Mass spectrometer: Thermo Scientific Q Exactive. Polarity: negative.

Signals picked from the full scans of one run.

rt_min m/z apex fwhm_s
11.66 145.003 7.0e4 39
11.66 377.914 6.3e4 22
11.66 72.017 5.5e4 8
11.66 452.160 5.2e4 13
11.68 393.142 3.7e5 31
11.68 211.073 3.6e5 19
11.68 110.045 2.8e5 15
11.68 453.163 2.7e5 22
11.68 370.935 2.4e5 15
11.68 186.077 2.3e5 22
11.68 379.384 2.2e5 18
11.68 317.118 2.1e5 25
11.68 365.140 2.1e5 17
11.68 88.040 1.9e5 19
11.68 219.010 1.4e5 17
11.68 71.014 1.3e5 33
11.68 107.042 1.2e5 18
11.68 567.234 1.2e5 29
11.68 230.079 1.0e5 21
11.68 152.056 9.7e4 21
11.68 269.059 9.0e4 27
11.68 147.048 8.5e4 11
11.68 247.077 8.0e4 7
11.68 138.056 7.7e4 19
11.68 218.006 7.0e4 10
11.68 86.024 6.1e4 15
11.68 372.160 5.5e4 10
11.68 308.129 5.1e4 18
11.68 121.042 4.9e4 18
11.68 107.054 4.5e4 11
11.70 135.048 3.5e5 22
11.70 378.912 2.6e5 21
11.70 153.059 2.6e5 21
11.70 205.051 2.3e5 32
11.70 77.015 2.1e5 24
11.70 373.126 2.0e5 28
11.70 120.045 1.8e5 22
11.70 99.027 1.6e5 18
11.70 86.051 1.6e5 15
11.70 278.118 1.0e5 19
11.70 619.245 9.4e4 11
11.70 210.076 8.9e4 10
11.70 75.063 8.3e4 18
11.70 326.097 7.2e4 11
11.70 152.047 7.0e4 24
11.70 269.086 6.6e4 7
11.70 339.200 6.5e4 25
11.70 353.149 6.5e4 15
11.70 287.090 5.9e4 24
11.70 378.378 5.2e4 29
11.70 316.122 5.1e4 17
11.73 115.040 3.4e5 25
11.73 148.044 3.1e5 39
11.73 123.092 2.8e5 21
11.73 105.072 2.4e5 21
11.73 201.071 1.9e5 22
11.73 184.153 1.7e5 22
11.73 114.935 1.3e5 7
11.73 325.185 9.6e4 36
11.73 183.061 9.6e4 39
11.73 397.156 8.9e4 18
11.73 380.146 8.1e4 18
11.73 116.035 8.0e4 6
11.73 99.009 6.9e4 8
11.73 89.070 6.6e4 21
11.73 154.123 5.5e4 21
11.75 379.380 2.7e5 21
11.75 149.113 1.6e5 17
11.75 161.046 1.3e5 32
11.75 392.139 6.8e4 34
11.75 163.040 5.6e4 58
11.75 283.053 5.5e4 7
11.75 134.036 5.1e4 24
11.75 187.041 4.0e4 7
11.77 227.087 2.3e5 182
11.77 331.097 5.9e4 18
11.77 378.384 5.6e4 31
11.80 390.295 4.8e4 20
11.80 305.023 3.7e4 13
11.82 378.908 2.2e5 22
11.82 262.123 1.4e5 10
11.82 288.054 7.9e4 17
11.82 379.064 4.3e4 15
11.82 455.142 3.7e4 31
11.84 289.050 2.7e5 36
11.84 116.032 1.4e5 7
11.84 114.056 7.2e4 34
11.84 322.144 6.9e4 10
11.84 130.061 6.3e4 15
11.84 326.111 5.9e4 194
11.84 212.068 5.2e4 41
11.84 148.041 4.7e4 46
11.84 129.029 3.6e4 53
11.87 135.971 7.3e4 113
11.87 283.998 5.2e4 14
11.89 244.114 3.6e5 29
11.89 116.035 8.5e4 29
11.89 377.131 5.8e4 10
11.89 367.028 5.5e4 16
11.91 116.973 6.7e4 64
11.91 74.016 5.1e4 45
11.94 141.070 9.5e4 52
11.94 94.005 7.9e4 70
11.94 95.010 5.5e4 20
12.10 160.025 5.2e4 13
12.10 185.157 3.9e4 28
12.13 243.082 4.2e4 36
12.13 381.107 4.0e4 15
12.15 176.984 8.0e4 60
12.15 102.970 5.4e4 17
12.15 261.067 4.0e4 38
12.18 140.963 9.1e4 25
12.18 94.951 6.4e4 25
12.18 285.121 4.8e4 15
12.18 368.127 4.2e4 13
12.18 148.953 3.6e4 61
12.20 162.068 5.5e4 15
12.30 116.112 7.8e4 25
12.35 96.977 1.4e5 77
12.37 130.041 9.4e4 9
12.37 140.964 8.3e4 9
12.37 94.951 5.9e4 9
12.42 115.051 1.3e5 12
12.47 106.041 2.4e5 15
12.47 95.010 6.4e4 29
12.47 107.036 4.2e4 15
12.57 130.135 8.0e4 6
12.59 206.950 3.6e4 40
12.62 286.974 6.2e4 46
12.62 173.957 4.8e4 66
12.64 144.975 7.1e4 44
12.64 310.935 4.0e4 38
12.67 100.986 9.6e4 61
12.67 294.904 5.8e4 38
12.67 116.112 5.8e4 24
12.67 204.913 4.5e4 41
12.67 182.989 4.1e4 50
12.67 334.897 3.7e4 30
12.69 181.010 3.4e5 51
12.69 204.971 2.6e5 44
12.69 188.939 1.6e5 46
12.69 270.943 1.1e5 43
12.69 130.041 8.7e4 7
12.69 141.071 8.6e4 18
12.69 95.010 5.7e4 24
12.69 101.981 4.2e4 46
12.72 162.960 2.5e5 46
12.72 228.932 1.9e5 40
12.72 246.981 1.3e5 51
12.72 143.991 8.7e4 48
12.72 198.954 5.2e4 48
12.74 154.947 3.1e5 70
12.74 90.971 1.3e5 68
12.74 328.985 3.8e4 60
12.77 123.989 6.0e4 64
12.79 223.020 1.1e5 80
12.82 245.997 1.1e5 19
12.82 116.035 7.2e4 16
12.82 285.990 4.2e4 9
12.84 304.039 4.0e4 16
12.84 262.029 3.5e4 17
12.86 234.976 1.0e5 120
12.86 303.055 1.0e5 16
12.86 246.042 8.3e4 17
12.86 293.176 6.5e4 63
12.86 99.009 4.6e4 20
12.89 222.036 2.2e5 19
12.89 180.051 9.8e4 17
12.89 130.061 7.6e4 61
12.89 176.010 5.7e4 17
12.89 276.040 4.9e4 17
12.89 327.061 4.6e4 13
12.91 202.033 2.2e5 17
12.91 272.109 2.1e5 11
12.91 88.040 2.1e5 134
12.91 305.079 1.5e5 13
12.91 341.094 6.9e4 13
12.91 303.131 6.8e4 14
12.91 140.033 6.1e4 16
12.91 350.123 5.4e4 13
12.91 363.077 4.4e4 14
12.91 296.009 4.2e4 16
12.94 294.013 1.3e5 17
12.94 400.132 8.5e4 13
12.94 293.029 7.9e4 14
12.94 422.114 7.7e4 13
12.94 353.050 5.7e4 14
12.94 75.028 5.0e4 14
12.94 249.016 4.6e4 14
12.94 236.971 4.6e4 88
12.94 89.926 4.3e4 23
12.94 312.121 4.2e4 13
12.94 216.028 3.8e4 11
12.96 158.043 3.3e5 17
12.96 102.056 2.4e5 10
12.96 281.073 2.4e5 16
12.96 196.994 1.3e5 70
12.96 168.028 1.3e5 10
12.96 130.134 1.1e5 34
12.96 287.086 8.0e4 10
12.96 116.111 8.0e4 53
12.96 309.068 8.0e4 9
12.96 174.008 7.2e4 19
12.96 275.056 4.2e4 13
12.96 450.109 4.1e4 7
12.96 187.061 3.5e4 20
12.98 123.902 3.8e5 40
12.98 125.899 1.4e5 26
12.98 282.057 7.9e4 17
12.98 216.019 6.1e4 19
12.98 214.039 4.5e4 16
12.98 175.061 4.5e4 20
12.98 235.987 3.6e4 20
13.01 233.992 8.4e4 21
13.01 334.064 7.8e4 13
13.01 127.897 5.7e4 36
13.03 292.017 3.4e5 14
13.03 462.115 2.5e5 6
13.03 197.568 2.1e5 7
13.03 242.098 1.1e5 27
13.03 130.041 9.9e4 13
13.03 140.964 9.2e4 16
13.03 278.001 7.3e4 19
13.03 96.970 6.5e4 84
13.03 232.979 6.2e4 67
13.03 129.039 4.4e4 76
13.03 232.925 4.1e4 19
13.03 205.072 4.0e4 16
13.03 220.061 4.0e4 7
13.05 125.900 1.6e5 41
13.05 147.030 9.9e4 11
13.05 203.023 9.4e4 76
13.05 185.082 6.0e4 279
13.05 202.029 4.7e4 24
13.08 192.911 3.1e5 7
13.08 285.002 1.4e5 19
13.08 196.903 1.1e5 11
13.08 137.024 6.9e4 198
13.08 203.056 5.4e4 10
13.08 238.870 4.9e4 9
13.12 314.877 2.6e5 8
13.12 176.917 2.0e5 6
13.12 218.905 2.0e5 10
13.12 98.987 1.4e5 6
13.12 180.883 1.3e5 6
13.12 492.879 1.3e5 8
13.12 292.895 1.0e5 6
13.12 528.950 1.0e5 7
13.12 232.883 8.0e4 10
13.12 178.951 7.1e4 7
13.12 409.001 6.1e4 7
13.12 177.888 6.0e4 6
13.12 412.844 4.2e4 6
13.12 316.873 4.2e4 6
13.15 79.957 4.0e5 8
13.15 112.052 3.7e5 240
13.15 261.835 2.7e5 6
13.15 245.097 2.4e5 50
13.15 197.885 2.0e5 8
13.15 257.845 1.8e5 6
13.15 254.894 1.3e5 6
13.15 98.924 1.3e5 8
13.15 143.916 1.0e5 14
13.15 236.884 8.3e4 6
13.15 330.842 8.1e4 6
13.15 276.842 7.8e4 6
13.15 137.892 7.8e4 13
13.15 434.826 7.5e4 7
13.15 254.949 7.2e4 8
13.15 100.960 6.8e4 6
13.15 226.830 6.3e4 10
13.15 612.829 6.2e4 7
13.15 338.855 5.9e4 8
13.15 120.938 5.0e4 10
13.15 198.927 4.7e4 6
13.15 180.942 3.9e4 8
13.15 159.103 3.7e4 186
13.17 92.035 3.6e5 85
13.17 118.010 2.5e5 20
13.17 156.927 1.2e5 7
13.17 130.040 1.1e5 66
13.17 140.963 1.1e5 44
13.17 175.937 9.7e4 8
13.17 116.032 8.2e4 36
13.17 198.881 7.9e4 7
13.17 173.082 7.6e4 92
13.17 122.022 5.5e4 37
13.17 94.951 4.2e4 27
13.19 283.044 1.6e5 6
13.19 320.828 1.5e5 8
13.19 456.808 1.5e5 10
13.19 294.831 1.4e5 7
13.19 132.900 9.9e4 16
13.19 318.827 9.2e4 7
13.19 317.828 8.3e4 7
13.19 169.087 8.0e4 328
13.19 95.952 7.8e4 8
13.19 314.829 7.5e4 6
13.19 478.790 7.0e4 7
13.19 173.009 6.4e4 11
13.19 316.828 5.7e4 6
13.19 198.884 5.6e4 7
13.19 88.997 5.5e4 44
13.19 322.830 5.0e4 7
13.22 270.926 3.9e5 6
13.22 273.883 2.7e5 7
13.22 216.854 2.7e5 6
13.22 166.015 2.3e5 11
13.22 88.988 2.2e5 14
13.22 135.895 2.2e5 16
13.22 196.905 1.8e5 9
13.22 238.891 1.7e5 11
13.22 165.019 1.6e5 49
13.22 358.841 1.6e5 7
13.22 260.873 1.5e5 7
13.22 314.931 1.3e5 14
13.22 218.942 1.2e5 7
13.22 253.914 1.1e5 6
13.22 357.950 1.0e5 9
13.22 158.939 9.7e4 26
13.22 129.019 9.6e4 37
13.22 274.880 9.3e4 6
13.22 176.895 9.0e4 7
13.22 138.971 8.4e4 7
13.22 217.854 6.8e4 6
13.22 177.903 6.6e4 10
13.22 350.861 6.2e4 6
13.22 129.050 5.9e4 98
13.22 137.987 4.7e4 21
13.22 181.938 3.7e4 7
13.22 152.002 3.5e4 6
13.24 196.903 2.6e5 10
13.24 217.976 2.6e5 6
13.24 285.002 2.5e5 9
13.24 200.945 2.2e5 16
13.24 173.986 1.7e5 4
13.24 100.934 1.6e5 7
13.24 116.921 1.5e5 10
13.24 161.914 1.4e5 7
13.24 132.923 1.3e5 7
13.24 122.025 1.3e5 17
13.24 127.051 1.2e5 11
13.24 74.045 1.2e5 14
13.24 141.070 1.1e5 32
13.24 259.982 1.0e5 9
13.24 237.953 1.0e5 11
13.24 118.011 8.4e4 9
13.24 242.873 8.1e4 10
13.24 100.926 7.6e4 20
13.24 175.025 7.0e4 7
13.24 113.926 6.5e4 6
13.24 270.889 6.2e4 7
13.24 265.011 5.7e4 7
13.24 189.041 5.5e4 10
13.24 214.039 5.5e4 7
13.24 249.987 4.9e4 11
13.24 95.976 4.7e4 7
13.24 205.072 4.7e4 16
13.24 284.920 4.5e4 10
13.24 117.919 4.4e4 10
13.24 202.033 4.3e4 14
13.24 157.051 4.2e4 114
13.27 118.092 1.6e5 14
13.27 259.091 1.3e5 9
13.27 156.028 8.8e4 14
13.27 221.053 8.0e4 24
13.27 222.036 6.0e4 13
13.27 167.044 4.6e4 9
13.27 195.089 4.5e4 7
13.27 227.065 3.7e4 11
13.29 245.997 4.2e4 9
13.31 292.017 1.2e5 14
13.31 116.035 1.1e5 13
13.31 203.029 1.1e5 19
13.31 191.056 3.7e4 100
13.34 223.985 1.8e5 10
13.34 96.991 5.3e4 19
13.34 200.023 4.1e4 20
13.34 123.989 3.7e4 35
13.36 245.076 3.2e5 16
13.36 115.004 6.4e4 29
13.36 351.010 3.6e4 10
13.39 278.001 4.0e5 19
13.39 290.119 3.1e5 16
13.39 159.971 8.7e4 12
13.39 203.961 7.3e4 12
13.39 245.967 7.2e4 17
13.39 105.032 7.0e4 13
13.39 275.024 6.6e4 13
13.39 320.048 6.0e4 20
13.39 112.999 5.7e4 136
13.39 88.998 5.6e4 46
13.39 372.992 4.8e4 10
13.39 267.058 4.4e4 13
13.39 285.987 3.6e4 16
13.41 186.038 3.9e5 19
13.41 144.028 1.6e5 20
13.41 208.020 1.5e5 20
13.41 253.042 9.4e4 10
13.41 188.018 7.9e4 19
